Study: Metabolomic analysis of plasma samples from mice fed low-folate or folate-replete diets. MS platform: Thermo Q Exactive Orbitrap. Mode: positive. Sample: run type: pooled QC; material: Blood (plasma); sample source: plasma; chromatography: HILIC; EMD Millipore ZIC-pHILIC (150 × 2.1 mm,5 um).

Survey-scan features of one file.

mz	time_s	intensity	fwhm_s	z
758.831	491	1.1e5	10	-
743.592	492	4.4e5	14	-
742.289	492	4.4e5	11	-
646.949	492	2.9e5	14	-
742.039	492	1.7e5	17	-
154.044	492	1.3e5	27	-
782.988	492	1.1e5	13	-
199.181	492	1.1e5	10	-
173.092	493	5.5e5	14	-
707.085	493	3.1e5	6	-
674.670	493	2.9e5	38	-
123.040	493	2.6e5	76	-
826.267	493	2.5e5	11	-
803.349	493	2.2e5	19	-
142.134	493	1.9e5	65	-
742.187	495	2.9e5	12	-
674.900	495	2.2e5	18	-
172.067	495	1.6e5	7	-
743.640	496	6.2e5	24	-
706.941	496	6.1e5	9	-
646.733	496	4.6e5	8	-
708.466	496	4.0e5	23	-
619.784	496	3.3e5	14	-
742.140	496	2.5e5	9	-
781.251	496	2.2e5	22	-
234.982	496	1.3e5	6	-
743.541	497	4.3e5	14	-
782.672	497	4.3e5	14	-
743.741	497	3.9e5	38	-
676.309	497	2.7e5	15	-
826.377	497	2.5e5	8	-
396.916	497	1.9e5	62	-
619.994	497	1.8e5	6	-
708.037	497	1.3e5	6	-
74.096	497	1.2e5	9	-
741.990	498	3.3e5	6	-
826.102	498	3.2e5	28	-
213.000	498	3.2e5	9	-
875.630	498	2.5e5	6	-
781.355	498	2.2e5	13	-
708.229	499	4.1e5	25	-
165.088	499	1.1e5	14	-
744.632	501	3.8e5	17	-
826.156	501	3.7e5	15	-
743.841	501	3.2e5	12	-
871.828	501	2.6e5	19	-
988.811	501	2.3e5	12	-
972.588	501	1.4e5	12	-
171.138	501	1.3e5	27	-
156.138	501	1.2e5	11	-
168.077	502	4.3e5	11	-
853.431	502	3.2e5	6	-
106.082	502	3.1e5	14	-
708.087	502	2.9e5	11	-
646.645	502	2.2e5	12	-
781.306	502	2.0e5	9	2
277.089	502	1.6e5	6	-
708.181	503	4.4e5	4	-
674.761	503	3.2e5	12	-
106.057	503	2.7e5	14	-
782.727	503	2.6e5	21	-
70.065	503	2.2e5	19	-
826.269	503	1.9e5	19	-
74.068	503	1.3e5	27	-
708.325	504	6.1e5	32	-
348.176	504	3.3e5	15	-
743.941	504	2.4e5	12	-
871.927	504	1.7e5	12	-
261.121	504	1.6e5	44	-
208.191	504	1.1e5	22	-
742.338	505	4.1e5	12	-
742.239	505	3.7e5	26	-
645.426	505	3.4e5	17	-
803.408	505	2.9e5	18	-
853.494	505	2.6e5	9	-
803.232	505	2.6e5	14	-
782.832	505	1.7e5	11	-
334.140	506	3.5e5	11	-
645.513	506	3.4e5	13	-
743.490	506	3.2e5	13	-
107.083	506	2.5e5	14	-
988.589	506	2.4e5	24	3
742.939	506	2.1e5	9	-
972.699	506	2.1e5	12	-
708.277	508	4.4e5	22	-
271.092	508	2.7e5	11	-
178.123	508	1.5e5	22	-
203.015	509	5.5e5	13	-
676.265	509	4.2e5	12	-
646.863	509	3.2e5	17	-
106.083	509	3.1e5	8	-
262.128	509	2.9e5	8	-
988.700	509	2.6e5	31	-
127.050	509	2.1e5	11	-
853.618	509	2.1e5	14	-
90.063	509	1.7e5	21	-
135.096	509	1.3e5	20	-
758.605	509	1.3e5	15	-
90.055	510	4.3e5	11	-
782.621	510	2.2e5	8	-
